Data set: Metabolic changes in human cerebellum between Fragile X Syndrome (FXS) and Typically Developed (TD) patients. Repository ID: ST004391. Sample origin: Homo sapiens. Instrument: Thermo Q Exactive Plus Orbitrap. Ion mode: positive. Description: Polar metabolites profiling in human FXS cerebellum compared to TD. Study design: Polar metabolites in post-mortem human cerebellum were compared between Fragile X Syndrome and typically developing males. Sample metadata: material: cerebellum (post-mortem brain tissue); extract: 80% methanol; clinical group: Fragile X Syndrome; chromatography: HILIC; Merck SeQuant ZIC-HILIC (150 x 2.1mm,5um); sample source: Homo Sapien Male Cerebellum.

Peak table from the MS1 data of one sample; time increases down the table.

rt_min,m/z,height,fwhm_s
7.08,138.055,3.9e4,26
7.08,159.990,3.5e4,99
7.08,157.984,3.4e4,66
7.08,162.983,3.2e4,127
7.08,115.095,2.9e4,19
7.08,224.958,2.7e4,72
7.08,424.363,2.1e4,9
7.08,106.053,2.0e4,25
7.08,256.059,2.0e4,15
7.08,515.413,2.0e4,20
7.10,250.927,4.4e4,64
7.10,284.135,2.8e4,18
7.10,190.050,2.5e4,13
7.10,200.103,2.0e4,15
7.13,124.087,5.6e4,19
7.13,278.898,4.4e4,19
7.13,126.103,3.6e4,91
7.13,110.060,3.0e4,162
7.13,156.102,2.8e4,161
7.13,300.906,2.8e4,39
7.13,201.123,2.7e4,19
7.13,251.201,2.7e4,12
7.13,107.050,2.4e4,29
7.13,402.357,2.3e4,26
7.13,82.014,1.9e4,12
7.15,256.916,5.5e4,56
7.15,100.051,3.4e4,53
7.15,137.946,3.4e4,57
7.15,156.007,3.3e4,101
7.15,184.889,3.1e4,37
7.15,128.144,2.9e4,105
7.15,144.066,2.8e4,28
7.15,219.027,2.6e4,29
7.15,178.881,2.5e4,16
7.15,137.025,2.3e4,34
7.15,166.065,2.2e4,48
7.15,238.936,1.9e4,10
7.17,163.110,1.3e5,10
7.17,207.098,8.3e4,22
7.17,217.155,7.4e4,10
7.17,103.039,2.7e4,10
7.17,219.175,2.6e4,60
7.17,155.047,1.8e4,12
7.17,240.108,1.8e4,9
7.20,162.103,1.0e5,12
7.20,122.079,7.3e4,20
7.20,162.124,5.7e4,10
7.20,162.180,3.9e4,10
7.20,180.160,3.2e4,104
7.20,168.102,2.8e4,63
7.20,255.195,2.6e4,16
7.20,174.112,2.4e4,47
7.20,114.055,2.2e4,29
7.22,162.122,1.1e5,15
7.22,248.124,7.8e4,20
7.22,241.180,3.4e4,269
7.22,89.073,3.3e4,22
7.22,172.112,3.2e4,161
7.22,287.081,2.7e4,25
7.22,753.518,2.3e4,28
7.22,796.540,2.2e4,35
7.22,153.102,2.2e4,23
7.22,258.911,2.1e4,25
7.22,126.991,2.0e4,13
7.22,181.060,2.0e4,9
7.25,243.109,6.3e4,18
7.25,162.092,5.4e4,10
7.25,158.992,3.2e4,151
7.25,75.056,2.9e4,72
7.25,150.092,2.7e4,18
7.25,194.103,2.3e4,32
7.25,407.111,2.2e4,7
7.25,156.158,2.0e4,16
7.27,274.187,7.3e4,15
7.27,175.108,3.3e4,15
7.27,136.112,3.2e4,114
7.27,171.142,2.8e4,61
7.27,136.087,2.4e4,44
7.27,180.139,1.9e4,12
7.30,166.053,1.1e5,12
7.30,116.962,6.9e4,174
7.30,222.962,4.8e4,47
7.30,308.007,3.0e4,32
7.30,126.091,2.2e4,7
7.32,144.928,9.4e4,99
7.32,270.148,3.6e4,15
7.32,533.388,2.3e4,22
7.34,101.108,1.3e5,85
7.34,183.161,4.8e4,48
7.34,160.901,4.7e4,39
7.34,78.956,2.9e4,95
7.34,97.040,2.8e4,39
7.34,217.993,2.1e4,13
7.37,128.954,1.5e5,57
7.37,134.081,4.1e4,18
7.37,247.129,3.6e4,15
7.37,381.150,2.7e4,18
7.37,228.123,2.6e4,35
7.37,168.123,2.3e4,19
7.37,128.082,1.9e4,13
7.37,246.134,1.9e4,7
7.37,437.346,1.6e4,13
7.39,246.181,1.1e5,12
7.39,154.923,2.8e4,29
7.39,73.077,2.5e4,34
7.39,273.156,2.3e4,7
7.39,106.053,2.1e4,18
7.39,201.160,2.0e4,16
7.39,159.157,1.9e4,9
7.42,269.040,3.8e4,9
7.42,200.128,3.4e4,32
7.42,122.077,3.1e4,34
7.42,188.092,2.2e4,12
7.42,160.061,2.2e4,7
7.42,536.165,2.0e4,35
7.42,202.144,1.9e4,20
7.42,141.091,1.8e4,18
7.42,182.118,1.7e4,9
7.44,124.087,5.2e4,28
7.44,174.087,4.7e4,10
7.44,276.144,4.1e4,10
7.44,98.985,3.1e4,35
7.44,292.115,2.6e4,6
7.44,126.128,2.6e4,45
7.44,141.102,2.5e4,26
7.44,168.077,2.0e4,7
7.44,100.040,1.7e4,13
7.44,131.082,1.5e4,13
7.47,149.096,1.8e4,12
7.49,270.120,3.0e4,20
7.49,103.087,2.8e4,35
7.49,348.070,2.3e4,7
7.49,178.108,2.1e4,29
7.49,83.050,2.1e4,25
7.49,155.047,1.8e4,9
7.49,218.973,1.8e4,13
7.49,173.165,1.5e4,15
7.49,115.095,1.5e4,22
7.52,124.041,4.4e4,44
7.52,147.076,3.2e4,20
7.52,265.085,2.7e4,9
7.52,127.123,2.3e4,41
7.52,218.102,2.2e4,9
7.52,195.138,2.2e4,12
7.52,325.220,1.9e4,13
7.54,176.953,6.3e4,13
7.54,212.081,5.5e4,13
7.54,175.955,4.5e4,12
7.54,178.949,3.4e4,10
7.54,158.118,3.0e4,25
7.54,218.978,1.6e4,12
7.56,212.086,1.1e5,61
7.56,216.981,6.5e4,15
7.56,217.979,6.4e4,15
7.56,80.948,4.1e4,12
7.56,134.081,3.3e4,16
7.56,219.976,3.3e4,7
7.56,292.036,2.9e4,9
7.56,192.138,2.6e4,41
7.56,124.043,2.3e4,28
7.59,215.983,1.5e5,13
7.59,280.032,3.4e4,12
7.59,424.363,2.7e4,9
7.59,84.045,2.1e4,9
7.59,119.957,1.8e4,18
7.59,214.085,1.5e4,10
7.61,402.358,2.6e4,25
7.61,150.007,1.5e4,15
7.64,233.063,7.4e4,18
7.64,203.053,2.9e4,19
7.64,152.107,2.2e4,10
7.66,137.946,3.7e4,18
7.66,275.135,3.5e4,15
7.66,171.142,2.6e4,6
7.66,113.104,2.3e4,9
7.69,234.108,6.6e4,23
7.69,163.071,6.0e4,19
7.69,167.107,3.2e4,42
7.69,248.113,3.0e4,9
7.69,156.158,2.7e4,19
7.69,219.027,2.6e4,13
7.69,89.073,2.1e4,13
7.69,178.108,1.8e4,13
7.69,316.284,1.8e4,13
7.71,311.091,1.0e5,10
7.71,125.038,4.2e4,101
7.71,248.931,3.6e4,23
7.71,230.113,3.5e4,13
7.71,265.104,3.5e4,26
7.71,173.092,3.3e4,10
7.71,184.889,2.9e4,13
7.71,351.158,2.9e4,7
7.71,241.129,2.8e4,7
7.71,230.175,2.0e4,35
7.71,81.070,2.0e4,7
7.71,390.348,1.9e4,12
7.71,149.096,1.8e4,13
7.74,128.954,1.6e5,22
7.74,117.960,1.4e5,118
7.74,132.077,1.1e5,6
